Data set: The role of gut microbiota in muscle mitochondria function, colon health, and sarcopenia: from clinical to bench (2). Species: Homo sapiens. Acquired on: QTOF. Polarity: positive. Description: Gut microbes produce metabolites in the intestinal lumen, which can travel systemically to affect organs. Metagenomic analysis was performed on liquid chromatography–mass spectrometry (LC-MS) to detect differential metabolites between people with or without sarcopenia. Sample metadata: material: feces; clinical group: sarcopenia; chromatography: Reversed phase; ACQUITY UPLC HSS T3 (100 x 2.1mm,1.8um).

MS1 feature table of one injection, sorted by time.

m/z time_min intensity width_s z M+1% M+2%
322.099 4.97 6.1e2 3 - - -
110.060 4.98 1.1e3 5 - - -
82.998 4.99 4.1e2 28 - - -
180.978 5.00 1.3e3 36 - - -
104.993 5.00 5.1e2 35 - - -
336.217 5.01 1.5e3 5 1 22 -
334.237 5.01 3.1e2 3 - - -
299.164 5.01 6.0e2 2 - - -
195.117 5.02 6.4e2 2 - - -
450.177 5.02 3.9e2 2 - - -
281.153 5.03 9.6e2 3 - - -
221.132 5.03 6.3e2 2 - - -
373.273 5.03 6.0e2 2 - - -
613.297 5.03 3.4e2 3 - - -
254.102 5.04 5.6e2 3 - - -
396.271 5.04 4.5e2 2 - - -
398.062 5.04 3.3e2 3 - - -
338.117 5.05 1.3e3 4 - - -
385.176 5.05 8.3e2 3 - - -
401.168 5.05 5.5e2 2 - - -
213.148 5.05 4.7e2 28 - - -
391.283 5.05 3.3e2 2 - - -
127.076 5.05 2.7e2 4 - - -
85.065 5.05 2.6e2 3 - - -
511.283 5.06 1.2e3 4 1 30 -
360.098 5.06 8.1e2 3 - - -
267.120 5.06 7.6e2 4 - - -
195.138 5.06 7.3e2 15 - - -
295.151 5.06 3.6e2 11 - - -
99.044 5.06 2.9e2 12 - - -
235.131 5.06 5.7e2 29 - - -
338.967 5.06 4.4e2 27 - - -
261.101 5.06 3.1e2 12 - - -
363.189 5.06 2.9e2 4 - - -
123.081 5.06 2.8e2 4 - - -
333.180 5.07 1.6e3 3 - - -
130.108 5.07 8.7e2 25 - - -
307.190 5.07 5.3e2 8 - - -
237.148 5.07 4.7e2 14 - - -
122.072 5.07 3.4e2 9 - - -
387.188 5.08 5.3e2 2 - - -
262.981 5.08 5.2e2 34 - - -
651.336 5.08 5.2e2 4 - - -
297.168 5.08 2.8e2 9 - - -
352.096 5.09 1.0e3 3 - - -
309.206 5.09 7.5e2 16 - - -
342.227 5.09 5.7e2 16 - - -
259.119 5.09 4.9e2 2 - - -
374.078 5.09 4.3e2 2 - - -
545.311 5.11 6.6e2 5 - - -
353.207 5.11 5.3e2 2 - - -
319.190 5.11 4.5e2 2 - - -
293.136 5.11 3.9e2 2 - - -
301.180 5.11 3.6e2 2 - - -
493.276 5.11 1.5e3 3 1 34 -
453.284 5.11 5.3e2 2 - - -
253.142 5.11 4.4e2 15 - - -
624.343 5.11 3.5e2 7 - - -
227.164 5.11 3.2e2 4 - - -
211.133 5.11 3.1e2 7 - - -
239.163 5.11 3.1e2 9 - - -
181.123 5.12 3.0e2 10 - - -
98.070 5.13 9.2e2 4 - - -
371.157 5.13 4.9e2 2 - - -
113.060 5.13 4.2e2 13 - - -
491.260 5.13 3.8e2 3 - - -
162.031 5.14 1.4e3 4 - - -
114.065 5.14 7.0e2 3 - - -
345.051 5.14 5.7e2 3 - - -
242.129 5.14 5.6e2 3 - - -
317.150 5.14 5.3e2 7 - - -
306.092 5.15 1.4e3 3 - - -
265.111 5.15 3.8e2 12 - - -
251.125 5.15 2.8e2 7 - - -
319.165 5.16 9.1e2 3 - - -
347.160 5.16 4.6e2 2 - - -
256.964 5.16 1.5e3 29 - - -
340.132 5.16 1.3e3 3 - - -
362.114 5.16 5.7e2 4 - - -
543.296 5.16 4.2e2 4 - - -
130.159 5.16 4.0e2 33 - - -
429.067 5.16 4.0e2 15 - - -
309.167 5.16 3.0e2 9 - - -
605.332 5.18 8.6e2 4 - - -
277.142 5.18 2.9e2 10 - - -
345.096 5.19 4.6e2 3 - - -
265.141 5.19 4.4e2 25 - - -
100.076 5.19 2.8e2 3 - - -
240.987 5.19 2.6e2 3 - - -
533.253 5.20 6.2e2 5 1 52 -
225.148 5.20 5.0e2 26 - - -
333.181 5.21 1.2e3 3 - - -
266.102 5.21 6.7e2 3 - - -
279.122 5.21 5.3e2 3 - - -
321.168 5.21 3.9e2 12 - - -
407.278 5.21 7.1e2 3 - - -
429.261 5.21 5.7e2 2 - - -
211.133 5.21 3.5e2 5 - - -
351.213 5.21 2.9e2 3 - - -
126.111 5.22 5.9e2 6 - - -
782.362 5.23 7.2e2 2 - - -
449.252 5.23 5.6e2 4 - - -
452.079 5.23 3.6e2 2 - - -
81.070 5.24 1.3e3 8 - - -
127.123 5.25 1.0e3 4 - - -
319.165 5.25 7.8e2 3 - - -
110.097 5.25 6.0e2 4 - - -
489.245 5.25 4.2e2 5 - - -
478.210 5.25 3.0e2 2 - - -
371.157 5.25 2.9e2 2 - - -
153.102 5.26 9.4e2 3 - - -
745.169 5.26 8.3e2 2 - - -
511.282 5.26 2.5e2 3 - - -
355.263 5.27 9.8e2 3 - - -
391.284 5.27 3.8e2 2 - - -
594.333 5.27 2.8e2 8 - - -
515.282 5.28 4.7e2 3 - - -
522.220 5.28 4.2e2 4 - - -
263.029 5.29 1.2e3 3 - - -
231.004 5.29 4.6e2 2 - - -
607.311 5.29 2.7e2 2 - - -
365.193 5.30 5.4e2 26 - - -
417.198 5.30 4.9e2 2 - - -
321.180 5.31 1.1e3 2 - - -
500.238 5.31 7.3e2 5 - - -
363.190 5.31 7.1e2 3 - - -
227.164 5.31 5.5e2 12 - - -
267.157 5.31 4.7e2 26 - - -
255.159 5.31 3.4e2 24 - - -
99.044 5.31 3.3e2 8 - - -
211.133 5.31 3.2e2 3 - - -
211.169 5.31 4.3e2 17 - - -
99.980 5.31 3.4e2 10 - - -
221.116 5.31 2.8e2 3 - - -
339.178 5.31 2.7e2 8 - - -
113.060 5.31 2.7e2 4 - - -
307.095 5.31 2.6e2 3 - - -
491.261 5.32 7.5e2 3 - - -
200.164 5.32 6.4e2 9 - - -
335.195 5.32 5.8e2 2 - - -
251.163 5.32 5.3e2 27 - - -
237.147 5.32 4.3e2 10 - - -
253.143 5.32 4.0e2 8 - - -
229.142 5.32 3.4e2 9 - - -
327.215 5.32 2.5e2 3 - - -
317.149 5.33 1.0e3 4 - - -
267.196 5.33 8.4e2 10 - - -
210.113 5.33 4.6e2 2 - - -
378.248 5.33 3.2e2 8 - - -
338.232 5.34 1.3e3 4 1 22 -
569.307 5.34 5.3e2 5 - - -
307.189 5.36 6.8e2 10 - - -
262.981 5.36 5.4e2 22 - - -
249.146 5.36 5.4e2 9 - - -
183.138 5.36 2.8e2 6 - - -
336.289 5.36 1.8e3 3 1 23 -
323.183 5.36 6.7e2 10 - - -
360.237 5.36 5.0e2 24 - - -
281.174 5.36 4.5e2 24 - - -
222.147 5.36 4.2e2 6 - - -
351.214 5.36 4.2e2 9 - - -
265.111 5.36 3.2e2 8 - - -
187.064 5.36 3.1e2 5 - - -
473.358 5.37 1.1e3 3 - - -
448.305 5.37 1.0e3 3 1 30 -
338.117 5.37 7.2e2 3 - - -
347.182 5.37 4.5e2 29 - - -
127.076 5.37 3.8e2 4 - - -
545.311 5.38 7.4e2 5 1 40 -
261.101 5.38 3.3e2 8 - - -
107.967 5.38 3.2e2 8 - - -
95.085 5.39 4.2e2 23 - - -
295.152 5.39 3.4e2 8 - - -
216.195 5.40 9.0e2 3 - - -
461.181 5.40 4.7e2 2 - - -
279.157 5.40 5.1e2 26 - - -
193.121 5.40 3.0e2 8 - - -
269.174 5.40 3.0e2 6 - - -
367.209 5.41 1.3e3 3 - - -
362.114 5.41 1.1e3 3 - - -
265.179 5.41 7.1e2 9 - - -
239.164 5.41 5.1e2 9 - - -
305.172 5.41 4.8e2 25 - - -
325.200 5.41 4.7e2 26 - - -
513.299 5.41 3.4e2 3 - - -
240.987 5.41 2.9e2 2 - - -
478.208 5.42 1.7e3 2 - - -
500.190 5.42 4.4e2 2 - - -
300.217 5.43 3.5e2 8 - - -
187.065 5.44 3.8e2 4 - - -
101.950 5.45 1.6e3 25 - - -
518.250 5.46 1.4e3 5 1 50 -
505.254 5.46 1.4e3 5 1 33 -
491.240 5.46 1.3e3 5 1 34 -
443.170 5.47 7.2e2 4 - - -
589.297 5.48 4.6e2 4 - - -
356.290 5.48 3.1e2 3 - - -
888.448 5.50 1.8e3 2 1 48 -
334.294 5.50 3.8e2 3 - - -
835.530 5.50 1.1e3 2 1 59 -
